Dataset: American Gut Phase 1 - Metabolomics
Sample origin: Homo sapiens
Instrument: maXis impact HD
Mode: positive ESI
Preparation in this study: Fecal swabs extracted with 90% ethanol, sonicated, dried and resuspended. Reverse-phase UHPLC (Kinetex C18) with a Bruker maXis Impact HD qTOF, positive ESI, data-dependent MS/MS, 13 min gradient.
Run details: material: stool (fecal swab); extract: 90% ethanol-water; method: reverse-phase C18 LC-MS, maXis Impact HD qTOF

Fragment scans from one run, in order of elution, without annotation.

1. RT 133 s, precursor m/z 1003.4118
97.030 18
143.069 94
185.084 17
203.092 68
221.102 100
279.155 10
383.155 53
441.193 25
442.201 11
603.250 23

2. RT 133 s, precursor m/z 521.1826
148.040 14
199.026 15
249.074 8
301.093 9
321.103 15
330.112 7
337.079 7
411.133 9
481.121 8
521.185 100

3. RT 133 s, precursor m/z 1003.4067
143.069 59
185.082 22
203.092 33
221.101 100
279.144 8
325.113 8
383.154 52
384.158 10
441.194 23
603.251 11

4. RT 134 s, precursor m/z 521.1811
131.171 12
184.039 10
217.033 9
321.102 39
330.105 31
370.851 9
431.154 13
431.652 16
459.197 9
521.183 100

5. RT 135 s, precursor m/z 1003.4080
97.028 28
143.070 100
145.048 12
185.079 34
203.092 70
221.102 88
383.155 67
384.159 15
441.196 48
603.251 15

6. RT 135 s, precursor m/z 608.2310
126.056 20
138.055 100
168.072 19
170.079 37
171.085 18
182.048 22
188.090 77
206.102 49
218.070 20
403.138 33

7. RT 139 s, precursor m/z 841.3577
113.056 15
143.070 95
144.073 26
145.051 41
185.078 43
203.089 78
221.102 100
279.148 31
383.159 19
441.190 24

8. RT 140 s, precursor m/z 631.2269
155.081 11
199.033 11
203.083 16
233.053 13
308.034 12
360.981 12
401.371 11
411.139 12
528.539 12
631.229 100

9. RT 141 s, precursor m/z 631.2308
120.985 13
205.034 10
233.055 17
249.077 20
300.105 13
360.972 23
434.012 11
440.653 17
550.207 11
631.231 100

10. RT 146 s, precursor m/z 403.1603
243.074 100
244.077 16
256.050 10
271.110 13
331.174 29
331.860 8
359.167 32
360.175 12
372.021 8
401.161 9

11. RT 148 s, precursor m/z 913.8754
143.069 55
144.074 21
145.049 12
185.084 15
203.093 33
221.101 100
279.142 30
383.157 31
441.195 35
909.950 13

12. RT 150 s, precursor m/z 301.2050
89.059 25
133.085 24
177.112 14
195.124 4
239.149 3
283.175 100
284.179 15
285.179 3

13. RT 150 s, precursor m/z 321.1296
132.097 3
133.083 3
145.019 3
160.095 3
181.005 3
181.095 14
195.114 4
261.129 4
319.133 100
321.131 31

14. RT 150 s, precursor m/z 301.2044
89.059 21
133.085 26
177.111 13
195.122 4
239.150 3
283.175 100
284.177 12
285.179 2

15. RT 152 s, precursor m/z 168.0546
84.958 41
100.996 13
102.977 8
109.069 11
120.982 8
123.077 10
125.987 8
148.059 23
149.034 11
168.054 100

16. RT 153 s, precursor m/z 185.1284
83.085 16
104.062 10
126.090 98
127.093 14
142.052 11
144.039 12
144.995 12
168.099 31
183.072 10
185.130 100

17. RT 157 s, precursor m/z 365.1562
106.063 5
150.097 4
151.101 5
178.104 6
265.088 8
270.197 5
282.306 6
363.166 34
363.207 11
365.158 100

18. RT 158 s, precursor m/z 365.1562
160.045 4
196.116 4
305.156 12
306.163 2
363.096 2
363.162 100
365.156 38

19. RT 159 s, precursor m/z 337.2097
99.090 5
143.086 10
164.073 7
180.100 100
181.101 10
182.086 11
182.110 5
198.110 21
314.173 6
335.109 5

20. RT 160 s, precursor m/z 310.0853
84.042 4
128.031 4
130.048 28
148.064 9
166.022 4
179.078 3
181.043 100
182.049 11
202.888 3
310.086 18

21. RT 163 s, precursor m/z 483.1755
106.064 31
174.059 38
192.093 20
201.066 18
248.102 21
307.114 35
324.136 100
325.141 17
350.106 21
438.128 20

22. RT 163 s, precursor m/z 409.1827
147.098 2
187.006 2
261.007 2
314.094 2
324.138 3
327.099 2
399.962 2
407.187 10
407.243 2
409.183 100

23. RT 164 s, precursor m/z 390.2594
89.059 40
133.085 35
134.089 4
177.112 15
221.137 3
327.202 5
371.227 100
372.231 24
373.233 4
388.255 14

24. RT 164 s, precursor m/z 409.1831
305.154 2
349.185 13
350.186 5
407.190 100
409.184 38

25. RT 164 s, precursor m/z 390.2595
89.059 38
133.085 41
177.112 22
221.139 3
283.174 3
327.200 4
371.227 100
372.230 21
373.233 5
388.253 15

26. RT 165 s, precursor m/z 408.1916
191.084 3
216.087 3
324.134 4
349.181 53
350.187 13
363.134 3
391.161 3
408.192 100

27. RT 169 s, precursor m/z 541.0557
108.044 3
156.011 47
227.110 2
271.030 100
272.033 10
273.032 7

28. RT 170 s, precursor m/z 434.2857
89.059 37
133.085 35
177.112 20
178.116 3
221.138 6
371.224 4
415.254 100
416.257 21
417.260 6
432.280 29

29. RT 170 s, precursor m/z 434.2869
89.059 33
133.086 38
177.112 21
221.138 7
327.202 4
371.228 4
415.253 100
416.257 20
417.258 8
432.280 36

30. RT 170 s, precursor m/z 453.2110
393.210 11
394.216 2
451.214 100
453.212 18

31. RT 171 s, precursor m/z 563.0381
157.081 9
215.012 9
271.030 18
278.055 8
293.013 100
295.010 12
311.028 12
473.189 7
482.505 7
561.244 9

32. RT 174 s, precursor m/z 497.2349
133.081 4
196.114 4
206.122 3
221.139 3
243.131 4
319.001 3
334.130 4
427.067 4
495.222 4
497.238 100

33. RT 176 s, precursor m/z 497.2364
372.191 3
437.238 17
495.240 100
497.236 22

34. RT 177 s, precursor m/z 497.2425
437.237 11
495.241 100
497.246 6

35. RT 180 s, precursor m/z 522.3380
89.059 26
133.086 32
177.112 20
221.138 6
459.279 3
503.306 100
504.309 20
505.315 5
520.333 94
522.338 5

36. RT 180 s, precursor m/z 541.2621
113.065 2
131.033 2
182.076 2
182.093 2
221.144 2
329.163 2
394.068 3
499.259 2
539.258 3
541.260 100

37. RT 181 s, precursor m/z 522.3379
87.043 4
89.059 42
133.085 40
177.111 20
221.138 6
503.307 100
504.311 27
505.310 4
520.333 88
522.337 5

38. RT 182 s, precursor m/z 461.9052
214.104 9
289.938 7
302.107 7
323.140 8
341.131 9
369.020 7
381.149 8
406.810 10
407.094 7
461.906 100

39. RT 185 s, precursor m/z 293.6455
89.059 40
161.064 30
163.029 39
189.043 40
207.054 78
233.077 55
249.115 29
251.077 60
271.135 100
277.093 32

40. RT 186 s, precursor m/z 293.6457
163.028 29
174.071 17
207.056 55
233.072 21
240.109 18
249.118 43
249.165 19
251.082 66
271.133 100
277.093 16

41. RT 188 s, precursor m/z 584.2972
89.059 5
130.068 4
196.119 4
465.100 4
487.231 4
525.237 4
525.291 55
526.293 19
527.310 4
584.297 100

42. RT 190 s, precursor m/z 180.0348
93.044 3
120.051 6
121.051 4
137.014 9
161.093 4
165.012 28
180.035 100

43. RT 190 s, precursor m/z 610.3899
89.059 19
133.086 18
177.112 9
221.138 3
591.358 47
592.363 12
593.365 2
608.385 100
610.391 6

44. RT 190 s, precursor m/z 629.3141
89.058 6
155.071 4
177.109 8
315.148 4
322.173 4
327.205 5
350.113 5
438.027 3
523.957 3
629.317 100

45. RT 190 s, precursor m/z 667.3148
196.120 2
345.175 3
484.136 2
524.612 2
582.141 2
609.315 10
610.319 3
613.338 5
664.366 4
667.313 100

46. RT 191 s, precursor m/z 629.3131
569.312 15
570.312 2
627.321 100
629.318 23

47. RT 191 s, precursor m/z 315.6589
89.058 31
144.078 47
166.092 27
168.048 49
182.060 47
189.043 31
207.055 39
277.095 33
283.137 42
315.656 100

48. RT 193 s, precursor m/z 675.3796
87.043 8
89.058 17
99.044 7
133.085 13
155.070 10
177.110 11
221.142 10
349.186 7
673.340 13
675.378 100

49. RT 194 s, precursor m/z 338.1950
89.060 100
133.085 61
144.077 33
166.090 43
177.112 25
188.105 34
210.117 30
232.132 18
251.080 20
329.187 31

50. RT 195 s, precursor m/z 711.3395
350.134 5
369.133 5
389.038 5
403.018 5
653.335 15
654.335 4
658.371 4
664.132 4
707.436 4
711.339 100

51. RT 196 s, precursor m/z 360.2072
89.059 100
122.064 13
129.052 21
133.087 52
144.080 23
166.090 24
177.109 24
188.104 24
217.104 16
351.198 19

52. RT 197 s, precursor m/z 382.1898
89.059 7
133.082 5
182.072 2
274.149 3
287.145 3
303.138 2
349.189 3
371.703 3
379.682 6
382.189 100

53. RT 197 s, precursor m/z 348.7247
89.059 82
133.085 100
144.077 17
146.093 14
166.091 16
177.112 41
199.127 14
221.137 28
340.210 16
347.170 23

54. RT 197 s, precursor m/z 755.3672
103.035 4
454.991 2
600.077 3
640.446 2
697.359 17
698.392 2
705.792 3
751.399 2
753.411 2
755.367 100

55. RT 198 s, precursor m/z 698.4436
87.045 3
89.059 25
133.085 39
177.111 14
265.165 2
679.409 28
680.414 9
681.414 3
696.439 100
698.445 8

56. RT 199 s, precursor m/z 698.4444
87.042 6
89.058 17
131.070 3
133.085 29
134.088 4
177.112 9
679.411 26
680.415 11
696.439 100
698.443 9

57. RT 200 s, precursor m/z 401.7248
89.060 100
133.082 39
230.112 34
241.136 23
252.127 56
274.141 30
296.154 29
347.166 19
382.715 30
393.212 81

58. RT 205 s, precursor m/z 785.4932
87.042 30
89.061 70
131.070 18
133.085 75
177.112 36
679.428 11
767.451 53
768.472 29
782.454 18
785.498 100

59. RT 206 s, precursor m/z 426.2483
87.042 21
89.059 100
133.084 75
144.077 29
166.091 26
177.113 42
188.105 29
232.130 17
417.241 30
417.740 17

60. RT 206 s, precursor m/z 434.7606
87.045 25
89.058 100
103.040 44
111.042 18
133.085 80
155.073 31
177.109 35
208.101 26
315.689 22
433.206 22

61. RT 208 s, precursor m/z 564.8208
89.060 40
133.085 63
177.113 24
239.150 23
305.157 23
338.189 15
393.209 20
556.310 100
556.812 33
557.313 15

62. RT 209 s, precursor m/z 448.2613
87.042 28
89.059 100
122.066 17
133.086 84
144.078 18
166.090 16
177.112 63
232.126 18
439.255 31
439.757 17

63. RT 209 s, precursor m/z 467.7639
87.042 21
89.059 59
133.087 52
177.113 27
252.125 30
274.139 27
303.132 22
448.261 25
459.251 100
459.756 32

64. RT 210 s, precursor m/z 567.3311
87.043 19
89.059 100
133.086 80
155.071 13
177.112 43
327.198 15
371.229 14
556.310 20
564.292 14
564.789 17

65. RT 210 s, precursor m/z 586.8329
89.060 65
133.085 57
177.110 22
305.157 21
393.210 29
437.235 27
567.831 31
578.325 100
578.821 80
579.329 22

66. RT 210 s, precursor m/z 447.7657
89.059 84
133.086 100
166.091 34
177.111 69
188.104 16
221.140 21
232.131 30
254.142 19
439.252 82
439.757 26

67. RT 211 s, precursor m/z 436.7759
87.043 17
89.058 100
103.037 27
133.085 97
177.111 79
210.116 21
221.140 41
243.147 25
428.259 23
435.222 20

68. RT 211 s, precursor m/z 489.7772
87.042 18
89.060 61
133.085 67
177.108 21
233.075 18
296.149 22
318.165 43
470.272 43
481.269 100
481.772 21

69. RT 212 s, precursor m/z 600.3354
89.058 64
133.085 100
177.111 18
239.150 37
437.238 18
481.263 23
589.338 23
597.855 19
598.351 19
600.333 44

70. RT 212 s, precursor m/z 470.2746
89.059 69
90.062 13
133.086 100
177.112 38
188.105 21
210.116 15
221.141 15
232.126 13
254.142 10
461.271 34

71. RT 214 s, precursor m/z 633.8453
89.059 35
133.085 27
177.113 13
622.346 52
622.848 32
623.353 17
630.331 46
630.837 37
631.342 28
633.841 100

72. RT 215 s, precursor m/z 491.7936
89.058 86
133.085 100
177.111 32
188.102 31
210.116 29
221.140 43
232.128 30
254.145 33
483.277 36
483.784 43

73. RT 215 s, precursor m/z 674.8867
89.058 65
133.085 80
177.111 27
371.234 29
481.258 32
655.875 26
663.902 55
666.373 100
666.878 62
667.384 48

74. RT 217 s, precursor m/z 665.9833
89.059 59
133.086 60
177.113 29
305.158 11
481.261 10
655.383 11
655.892 10
663.909 12
664.393 12
665.984 100

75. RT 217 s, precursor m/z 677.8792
89.059 68
133.086 50
177.111 32
666.373 100
666.877 56
667.381 24
674.358 54
674.877 66
675.363 52
675.883 23

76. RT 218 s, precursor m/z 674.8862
89.059 61
133.086 52
305.157 20
393.214 22
481.263 22
663.895 35
664.399 23
666.375 100
666.876 50
667.374 20

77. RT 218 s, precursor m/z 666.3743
89.059 79
133.085 100
177.111 38
437.237 22
481.257 18
525.287 22
655.385 24
655.886 18
663.898 23
666.371 70

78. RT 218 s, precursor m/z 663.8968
89.059 92
133.085 100
177.113 55
305.159 25
331.173 22
393.211 22
437.235 22
481.256 29
655.382 36
663.894 42

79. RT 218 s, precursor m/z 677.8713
89.059 32
133.085 44
666.374 44
666.879 29
667.377 17
674.357 33
674.874 39
675.369 21
675.884 13
677.869 100

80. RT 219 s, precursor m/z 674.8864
87.043 19
89.059 81
133.086 100
177.112 48
481.259 18
655.386 20
663.902 23
666.373 72
666.879 55
674.884 61

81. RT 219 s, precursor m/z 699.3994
89.058 49
133.086 59
177.112 26
688.388 100
688.890 61
689.390 43
696.371 84
696.887 85
697.397 73
697.895 28

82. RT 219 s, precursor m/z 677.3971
89.059 70
133.086 100
177.111 42
221.138 13
327.201 16
666.378 27
666.878 19
674.353 28
674.870 26
675.389 18

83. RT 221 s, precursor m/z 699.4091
89.059 75
133.085 100
177.111 61
283.178 17
371.231 15
688.390 36
688.890 27
696.367 24
696.899 48
697.394 28

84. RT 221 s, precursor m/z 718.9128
89.058 60
133.085 77
177.111 39
481.260 29
707.926 43
710.403 68
710.904 72
711.398 33
716.436 28
718.908 100

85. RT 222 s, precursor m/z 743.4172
89.059 58
133.085 52
177.113 32
481.260 16
732.414 61
732.915 36
733.418 19
740.398 59
740.918 100
741.423 61

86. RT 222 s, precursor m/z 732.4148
87.041 22
89.058 70
133.085 100
177.114 44
525.296 21
721.420 26
721.920 23
729.937 60
730.440 37
732.418 91

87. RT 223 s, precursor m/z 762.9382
89.061 79
133.085 79
177.112 39
349.181 28
751.952 36
754.422 41
754.937 39
760.463 26
760.960 29
762.936 100

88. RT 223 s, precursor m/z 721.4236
87.043 17
89.059 67
133.086 100
177.111 58
221.140 24
710.405 40
710.900 17
718.389 22
718.906 53
719.412 37

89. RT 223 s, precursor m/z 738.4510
89.058 59
133.085 62
177.112 45
525.285 28
729.937 63
730.442 55
732.412 100
732.923 51
733.406 23
738.446 28

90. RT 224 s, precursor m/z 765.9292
89.059 14
133.084 33
525.289 14
754.427 29
754.931 23
762.411 39
762.936 40
763.441 52
763.939 17
765.921 100

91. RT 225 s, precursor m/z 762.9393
89.059 38
133.085 62
177.114 25
751.952 32
754.432 45
754.929 30
755.426 20
760.458 31
760.967 24
762.936 100

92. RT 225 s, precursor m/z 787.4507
89.059 56
133.084 51
177.113 34
481.264 33
776.441 52
776.945 58
777.442 23
784.426 61
784.947 100
785.451 73

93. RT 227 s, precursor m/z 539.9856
87.042 21
89.058 100
95.047 9
133.085 78
177.112 45
246.925 11
437.237 21
481.261 16
525.290 11
538.072 15

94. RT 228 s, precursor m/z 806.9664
89.059 79
133.086 81
177.111 51
525.291 29
795.980 35
798.457 78
798.956 34
804.487 44
804.991 57
806.963 100

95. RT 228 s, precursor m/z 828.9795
89.058 80
133.084 73
177.110 36
481.262 22
569.311 21
820.978 24
821.471 20
826.507 39
827.006 29
828.977 100

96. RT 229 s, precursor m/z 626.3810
87.043 4
89.058 9
133.084 14
177.112 9
221.140 8
269.934 5
541.011 8
622.025 7
623.032 100
624.032 27

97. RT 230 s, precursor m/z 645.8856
89.058 31
133.085 49
177.112 23
627.317 20
634.894 23
635.400 30
643.404 26
643.910 24
644.013 19
645.885 100

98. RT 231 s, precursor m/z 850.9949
87.045 46
89.057 44
133.085 81
177.114 33
437.240 24
842.477 23
843.485 30
848.512 45
849.016 83
850.992 100

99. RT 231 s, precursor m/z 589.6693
87.042 17
89.059 100
133.085 73
177.113 72
343.166 17
393.210 18
437.236 23
569.319 19
583.994 17
584.334 22

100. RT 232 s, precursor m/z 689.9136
89.059 42
133.087 100
177.116 33
221.140 22
678.921 26
681.393 32
681.901 34
687.430 45
687.943 35
689.921 63

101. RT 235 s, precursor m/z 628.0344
87.042 22
89.060 81
133.085 100
177.114 21
437.237 20
525.286 25
625.030 22
625.319 20
626.311 27
626.355 36

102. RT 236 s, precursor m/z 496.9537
89.058 100
133.086 90
144.075 51
166.087 31
177.112 88
188.103 21
199.126 20
210.115 18
221.133 37
479.247 20

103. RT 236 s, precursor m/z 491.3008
80.054 20
87.044 11
89.058 54
102.068 17
124.080 26
133.086 100
146.092 16
155.097 35
177.112 55
199.124 9

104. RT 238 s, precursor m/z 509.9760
89.059 86
102.068 20
124.079 28
133.084 100
144.075 16
155.098 34
166.092 33
177.112 84
199.127 41
221.138 43

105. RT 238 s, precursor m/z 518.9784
89.058 82
102.066 17
124.080 23
133.085 100
144.077 20
166.088 20
175.095 18
177.111 81
188.104 16
462.271 24

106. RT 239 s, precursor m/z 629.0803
89.059 7
133.085 6
177.110 5
246.925 38
303.170 5
318.001 4
503.082 5
504.062 8
626.304 4
629.081 100

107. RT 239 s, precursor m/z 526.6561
89.059 94
133.085 100
155.098 40
166.087 19
177.111 60
188.103 21
199.128 24
210.117 23
221.138 18
524.091 24

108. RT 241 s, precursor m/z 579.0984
177.113 5
187.077 5
244.090 5
246.925 54
247.928 9
317.998 7
514.957 4
555.639 4
557.641 5
579.098 100

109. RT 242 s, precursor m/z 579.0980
133.084 4
177.110 7
244.101 6
246.924 61
247.927 6
317.999 7
492.197 3
555.637 3
562.628 4
579.099 100

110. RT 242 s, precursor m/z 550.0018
89.059 79
102.067 42
124.080 16
133.085 100
144.079 11
146.095 11
155.098 34
177.111 98
199.124 29
221.136 22

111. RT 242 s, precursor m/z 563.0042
80.054 22
89.059 100
133.086 94
144.077 40
177.110 50
188.104 22
210.118 43
251.082 25
276.158 32
349.894 22

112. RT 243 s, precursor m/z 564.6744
80.054 17
89.058 71
102.067 19
133.085 100
146.095 18
155.099 39
177.113 90
199.126 18
221.137 40
243.154 31

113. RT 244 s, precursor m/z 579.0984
89.059 80
124.081 15
133.086 75
146.093 17
155.098 18
177.111 54
199.126 16
221.136 23
246.925 72
579.099 100

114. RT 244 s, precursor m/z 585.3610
89.058 100
124.080 31
131.069 25
133.085 75
166.092 41
168.108 24
177.112 92
210.116 28
221.138 56
276.156 29

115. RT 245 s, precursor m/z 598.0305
89.058 100
102.067 16
133.085 90
146.096 18
166.091 25
177.110 56
188.104 26
199.123 17
221.137 44
232.126 29

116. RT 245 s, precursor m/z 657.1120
100.112 25
101.114 2
246.928 2
272.938 2
364.044 2
531.115 5
532.097 23
533.101 7
534.113 2
657.112 100

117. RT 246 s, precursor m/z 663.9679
89.051 5
107.067 6
167.041 6
203.069 6
245.919 7
372.821 56
406.990 6
571.347 10
660.374 6
663.968 100

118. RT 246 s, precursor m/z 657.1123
100.111 25
101.115 3
357.036 1
429.159 1
531.115 4
532.099 24
533.103 6
534.234 1
639.114 2
657.111 100
